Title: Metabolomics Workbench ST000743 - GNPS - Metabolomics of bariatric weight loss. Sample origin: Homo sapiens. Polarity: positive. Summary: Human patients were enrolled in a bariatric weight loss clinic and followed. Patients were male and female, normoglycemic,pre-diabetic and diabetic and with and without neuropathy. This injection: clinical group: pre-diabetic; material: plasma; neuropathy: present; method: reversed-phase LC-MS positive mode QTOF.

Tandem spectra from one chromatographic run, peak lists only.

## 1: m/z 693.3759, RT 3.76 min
strong (>30%): 301.142 302.146 413.271 414.273 415.273
medium (5-30%): 59.062 303.148 633.431 633.462
weak (<5%): 415.320 633.167 633.290 633.377

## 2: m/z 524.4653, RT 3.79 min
strong (>30%): 184.073 471.422 489.425 507.442 524.460
medium (5-30%): 88.110 104.108 133.145 217.197 345.266 357.239 377.326 391.353 453.380 453.412 471.454 506.359 506.439

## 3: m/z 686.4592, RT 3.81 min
strong (>30%): 391.282
medium (5-30%): 149.023 167.034 205.085 279.158
weak (<5%): 261.149 408.315

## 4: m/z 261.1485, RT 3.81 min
strong (>30%): 98.975 99.976
medium (5-30%): 128.950 140.010 159.001 159.034 160.033 201.023
weak (<5%): 141.000 141.012

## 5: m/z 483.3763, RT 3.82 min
strong (>30%): 474.859 483.377
medium (5-30%): 89.061 133.086 177.110 221.140 340.209 466.360 474.880
weak (<5%): 59.061 199.126 265.168 287.169 318.201 348.725 415.250 415.266 459.283

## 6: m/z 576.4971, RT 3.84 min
strong (>30%): 279.231 559.472 576.493
medium (5-30%): 523.453 541.460
weak (<5%): 305.246 447.355 461.356

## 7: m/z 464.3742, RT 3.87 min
strong (>30%): 74.098 464.373
medium (5-30%): 446.381
weak (<5%): 149.019 165.093 405.197 429.368 447.370

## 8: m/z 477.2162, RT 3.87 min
strong (>30%): 229.001 417.158 435.175 477.216
medium (5-30%): 117.009 165.029 183.043 361.103 379.122 391.286 459.418
weak (<5%): 86.071 149.018 379.094 414.888 414.985 460.266

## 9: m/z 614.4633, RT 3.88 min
strong (>30%): 614.468
medium (5-30%): 177.090 281.249 299.259 317.272 597.507
weak (<5%): 245.223 263.235 279.227 336.134 415.232 415.258 467.386 555.177 561.488 579.479 579.503 597.477

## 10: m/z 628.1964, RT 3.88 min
strong (>30%): 355.069 371.099 628.196
medium (5-30%): 223.063 267.001 281.051 297.083 341.017 429.090 445.119 593.162 611.170
weak (<5%): 207.033 241.074 611.314

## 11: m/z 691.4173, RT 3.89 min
strong (>30%): 413.266 691.413
medium (5-30%): 301.140

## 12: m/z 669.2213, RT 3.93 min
strong (>30%): 219.175 669.228
medium (5-30%): 59.062 596.373
weak (<5%): 184.070 279.093 301.163 391.271 413.268 549.306 581.345 609.345 609.427 609.452 616.166 616.207 627.351 652.319

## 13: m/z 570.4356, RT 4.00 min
strong (>30%): 177.091 489.475 517.464 535.474 553.483
medium (5-30%): 132.137 133.066 255.238 281.242 371.208 419.370 489.455 499.456 507.477 553.401
weak (<5%): 245.235 281.279 553.444

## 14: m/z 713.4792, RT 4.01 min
strong (>30%): 713.487
medium (5-30%): 163.111 219.175 416.144 472.213 528.280 530.454
weak (<5%): 59.064 301.142 301.159 435.354 584.309 584.350 653.226 653.399 695.514 696.475 702.089

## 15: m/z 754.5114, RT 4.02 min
strong (>30%): 754.513
medium (5-30%): 737.543
weak (<5%): 59.064 59.069 111.044 184.077 329.224 414.268 475.394 571.472 690.582 694.367 694.396 694.422 696.395 696.443

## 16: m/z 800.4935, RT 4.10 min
strong (>30%): 800.501
medium (5-30%): 391.286 392.287 393.290
weak (<5%): 59.063 149.025 150.026 167.034 184.075 279.159 280.161 410.331 413.266 414.269 740.372 782.557 782.610 797.912

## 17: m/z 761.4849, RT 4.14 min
strong (>30%): 219.174 761.480
medium (5-30%): 744.459
weak (<5%): 179.105 184.072 688.396 701.400 701.421

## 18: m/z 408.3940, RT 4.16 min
strong (>30%): 149.023 391.285
medium (5-30%): 167.034 279.159
weak (<5%): 71.088 113.133 261.150

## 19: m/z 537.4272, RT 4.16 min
strong (>30%): 537.431
medium (5-30%): 59.063 477.342
weak (<5%): 163.107 281.042 281.139 414.269 479.200

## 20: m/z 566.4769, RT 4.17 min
strong (>30%): 369.353 566.472
medium (5-30%): 88.113 548.385 549.461
weak (<5%): 123.120 161.133 531.442

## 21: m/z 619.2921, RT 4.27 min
strong (>30%): 619.294
medium (5-30%): 589.283
weak (<5%): 117.010 339.250 361.160 417.218 533.217 563.234

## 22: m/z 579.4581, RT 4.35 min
strong (>30%): 301.141 579.457
medium (5-30%): 543.475 544.480 561.487 562.492
weak (<5%): 515.483 525.464 526.468

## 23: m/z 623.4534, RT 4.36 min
strong (>30%): 623.461
weak (<5%): 59.063 233.083 328.088 343.220 563.199 563.378 563.410 565.392 587.364 588.519 605.444 606.278 606.317 606.352 606.457 606.474 606.502

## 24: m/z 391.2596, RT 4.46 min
strong (>30%): 149.023
medium (5-30%): 167.034 279.159
weak (<5%): 71.087 113.133 261.149

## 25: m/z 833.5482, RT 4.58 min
strong (>30%): 417.159 833.543
medium (5-30%): 592.266 648.321
weak (<5%): 163.111 219.173 335.176 380.174 486.227 491.468 498.223 524.279 704.386 704.415 770.511 815.555 815.583 816.510

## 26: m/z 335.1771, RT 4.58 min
strong (>30%): 335.180
medium (5-30%): 57.072 149.023 198.142 213.167 215.143 223.054 243.174 271.205 277.140 279.118
weak (<5%): 193.051 225.068 243.195 256.175 256.957 256.975 283.149

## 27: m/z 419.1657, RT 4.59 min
strong (>30%): 149.023 419.165
medium (5-30%): 57.073 71.087 85.103 127.148 167.032 275.165 293.175
weak (<5%): 147.118 148.114 224.050 230.007 273.210 281.126 307.046 337.181

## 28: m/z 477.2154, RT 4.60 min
strong (>30%): 335.178 361.097 417.160
medium (5-30%): 215.143 223.053 271.205 279.114 305.034 477.219
weak (<5%): 59.062 159.080 213.165 243.174

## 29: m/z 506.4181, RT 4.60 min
strong (>30%): 88.113 377.088 489.218 506.421
medium (5-30%): 321.027 377.191 386.292 433.158 488.345
weak (<5%): 116.142 147.014 240.232 321.043 368.301 377.204 489.283 489.306 489.345

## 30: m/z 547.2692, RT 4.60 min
strong (>30%): 547.272
medium (5-30%): 59.063 380.856 529.375 530.378
weak (<5%): 129.101 512.446 529.464

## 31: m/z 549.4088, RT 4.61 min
strong (>30%): 489.250 549.402
medium (5-30%): 119.084 159.115 173.130 204.980 279.223 317.098 377.122 427.295 489.213 532.280
weak (<5%): 125.096 131.091 133.103 265.198 283.213 317.114

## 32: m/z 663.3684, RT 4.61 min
strong (>30%): 663.373
medium (5-30%): 184.072 509.184 605.308 621.314 622.314 643.299
weak (<5%): 59.061 185.077 186.079 279.105 510.169 543.385 565.234 565.258 605.298 622.358 627.459

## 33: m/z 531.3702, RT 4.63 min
strong (>30%): 531.375
medium (5-30%): 59.061 496.407
weak (<5%): 119.089 513.427

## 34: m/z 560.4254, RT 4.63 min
strong (>30%): 560.431
medium (5-30%): 88.112 455.332 525.408 525.462 543.447
weak (<5%): 542.470

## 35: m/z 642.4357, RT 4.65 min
strong (>30%): 625.325
medium (5-30%): 512.201 513.200 569.263 625.415
weak (<5%): 337.183 385.304 456.129 505.354 511.190 568.258 624.319

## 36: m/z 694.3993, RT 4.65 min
strong (>30%): 694.401
medium (5-30%): 74.098 579.537
weak (<5%): 621.314 692.190

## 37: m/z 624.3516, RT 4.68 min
strong (>30%): 511.191 512.194 568.259
medium (5-30%): 223.048 224.055 225.059 272.210 279.115 280.116 281.124 336.182 337.185 338.187 454.128 455.132 456.131 510.187 567.253

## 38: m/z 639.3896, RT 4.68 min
strong (>30%): 566.250 622.313
medium (5-30%): 223.051 271.206 272.209 279.114 280.118 335.177 336.181 453.122 454.126 509.184 510.188 565.249 621.311
weak (<5%): 224.055 623.755 623.948

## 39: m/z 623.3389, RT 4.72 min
strong (>30%): 510.189 511.193 567.255
medium (5-30%): 223.052 224.055 271.206 272.209 273.212 279.115 280.118 281.121 335.178 336.180 337.183 454.125 455.129 509.186 566.250

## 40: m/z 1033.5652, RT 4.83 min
strong (>30%): 413.265 643.290 1033.571

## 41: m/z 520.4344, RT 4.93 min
strong (>30%): 88.112 102.129 414.273 503.315
medium (5-30%): 89.061 133.084 184.074 443.256 503.337 503.419 503.474
weak (<5%): 257.178

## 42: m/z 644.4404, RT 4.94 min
strong (>30%): 627.420 644.449
medium (5-30%): 105.070 507.364
weak (<5%): 106.075 386.303 506.351 626.422

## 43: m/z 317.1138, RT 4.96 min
strong (>30%): 128.950 282.255 300.226
medium (5-30%): 59.062 102.097 256.956 256.970

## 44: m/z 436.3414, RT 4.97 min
strong (>30%): 149.022 391.290 419.313 436.346
medium (5-30%): 71.085 85.097 167.032 261.037 275.160 376.327 377.124 377.147
weak (<5%): 127.146 293.173 365.326 377.110 419.368

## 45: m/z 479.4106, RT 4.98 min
strong (>30%): 88.113
medium (5-30%): 89.115
weak (<5%): 447.369

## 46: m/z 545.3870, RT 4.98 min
strong (>30%): 527.491 545.384
medium (5-30%): 267.188 271.241
weak (<5%): 59.061 95.082 527.458

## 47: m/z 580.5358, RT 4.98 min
strong (>30%): 301.139 302.144 545.493 563.492 580.532
medium (5-30%): 413.307 527.471 527.501 563.470
weak (<5%): 59.063 219.166 245.224 263.236 281.254 317.239 433.411 562.470 563.411

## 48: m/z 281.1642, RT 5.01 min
strong (>30%): 149.023 150.026 151.028
medium (5-30%): 206.087 207.091 281.165
weak (<5%): 121.028 122.033 123.034 205.084

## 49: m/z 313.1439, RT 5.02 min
strong (>30%): 91.056 149.023
medium (5-30%): 205.087 239.072 271.950
weak (<5%): 59.064 65.041 121.032 271.241 295.252

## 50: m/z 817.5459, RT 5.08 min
strong (>30%): 688.394 817.550
medium (5-30%): 219.173 576.269 632.333 697.526 744.462 759.577
weak (<5%): 163.111 184.073 470.231 503.290 526.285 638.455 713.488 757.527 757.553 800.529

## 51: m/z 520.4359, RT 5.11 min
strong (>30%): 88.113 177.113 184.079 503.325
medium (5-30%): 59.069 88.079 102.122 129.093 133.082 503.295 503.389

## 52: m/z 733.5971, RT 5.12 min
strong (>30%): 675.544
medium (5-30%): 184.072 733.595

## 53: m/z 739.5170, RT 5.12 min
strong (>30%): 616.399 680.471 697.528
medium (5-30%): 514.460 514.485 556.458 556.471 616.434 638.438 680.435 681.551 698.524 698.561 699.536 708.513 719.477 722.528 722.547

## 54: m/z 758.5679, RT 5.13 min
strong (>30%): 698.526 758.564
medium (5-30%): 184.072 639.456
weak (<5%): 514.454 515.462 638.443 697.525

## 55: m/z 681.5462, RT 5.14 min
strong (>30%): 681.554
medium (5-30%): 498.485 621.313 622.480
weak (<5%): 59.063 453.122 468.481 474.472 492.482 509.195 565.243 565.266 621.421 664.470 679.376

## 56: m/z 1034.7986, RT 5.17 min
strong (>30%): 697.527 1034.785
medium (5-30%): 413.264 514.457 638.457 644.280 644.310 698.532
weak (<5%): 616.159 643.302 643.322 974.485

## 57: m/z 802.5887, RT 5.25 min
strong (>30%): 184.073 784.584
medium (5-30%): 619.464 701.566 723.540 740.507 743.417 743.463
weak (<5%): 219.175 220.186 444.226 503.293 504.269 540.490 701.523 702.540 707.562 800.016

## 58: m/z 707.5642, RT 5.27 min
strong (>30%): 707.568
medium (5-30%): 524.502 648.494
weak (<5%): 184.077 429.229 494.492 500.487

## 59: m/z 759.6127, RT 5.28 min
strong (>30%): 701.559
medium (5-30%): 184.073 759.606

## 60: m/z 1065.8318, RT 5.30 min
strong (>30%): 723.541 1065.831
medium (5-30%): 540.475 664.459 707.569 1048.681
weak (<5%): 544.523 648.482 648.511 675.406 675.434 724.520 725.549

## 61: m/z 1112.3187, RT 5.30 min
strong (>30%): 723.537 1112.312
medium (5-30%): 664.479 724.552 800.522 1082.306
weak (<5%): 540.477 541.472 664.444 665.458 724.507 725.571 739.468 739.533 740.520 863.501 1081.811 1082.277

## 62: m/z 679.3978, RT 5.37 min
strong (>30%): 679.388
medium (5-30%): 184.073
weak (<5%): 59.063 185.076 186.076 621.347 677.194

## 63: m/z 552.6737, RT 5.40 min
strong (>30%): 552.669
medium (5-30%): 59.064 334.170 450.403 470.349 476.247 494.243 499.455 517.454 517.470 517.494 534.475 534.521 535.476 535.535
weak (<5%): 135.086 167.991 280.253

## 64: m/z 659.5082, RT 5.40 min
strong (>30%): 518.493 659.518
medium (5-30%): 262.251 500.488 598.456 641.509
weak (<5%): 280.256 624.521

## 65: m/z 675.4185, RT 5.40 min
strong (>30%): 184.073 675.425
weak (<5%): 124.999 616.178 617.180 657.538 658.556 673.270

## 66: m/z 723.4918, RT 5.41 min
strong (>30%): 540.477 664.469

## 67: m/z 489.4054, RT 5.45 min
strong (>30%): 489.402
medium (5-30%): 59.065 317.105
weak (<5%): 131.086 431.341 431.378

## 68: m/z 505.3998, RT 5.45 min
strong (>30%): 59.063 505.401
medium (5-30%): 447.388
weak (<5%): 417.378 487.418

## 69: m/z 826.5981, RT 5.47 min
strong (>30%): 643.468 767.456
medium (5-30%): 184.072 768.543 808.585

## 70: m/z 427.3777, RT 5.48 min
strong (>30%): 185.118 410.409 427.372
medium (5-30%): 71.088 139.112 149.096 167.111 203.129 297.236 297.251 315.249
weak (<5%): 121.102 121.110 123.086 375.254

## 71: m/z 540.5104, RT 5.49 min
strong (>30%): 540.505
medium (5-30%): 59.063 491.429 523.426 523.479
weak (<5%): 88.113 253.106 445.432 458.475 473.403 505.499

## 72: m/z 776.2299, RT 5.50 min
strong (>30%): 593.456 776.231
medium (5-30%): 184.073 281.052 341.020 355.070 371.102 429.091 445.122 503.111 717.447 741.200
weak (<5%): 185.076 223.061 297.082 415.032 519.146 571.469

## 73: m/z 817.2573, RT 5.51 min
strong (>30%): 817.258
medium (5-30%): 179.108 184.074 219.175 318.184 470.221 632.336 730.569 758.411 759.577 800.529
weak (<5%): 59.064 235.180 470.249 491.309 711.533 730.497 744.449

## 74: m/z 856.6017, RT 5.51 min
strong (>30%): 798.564
medium (5-30%): 184.070 796.528
weak (<5%): 755.548
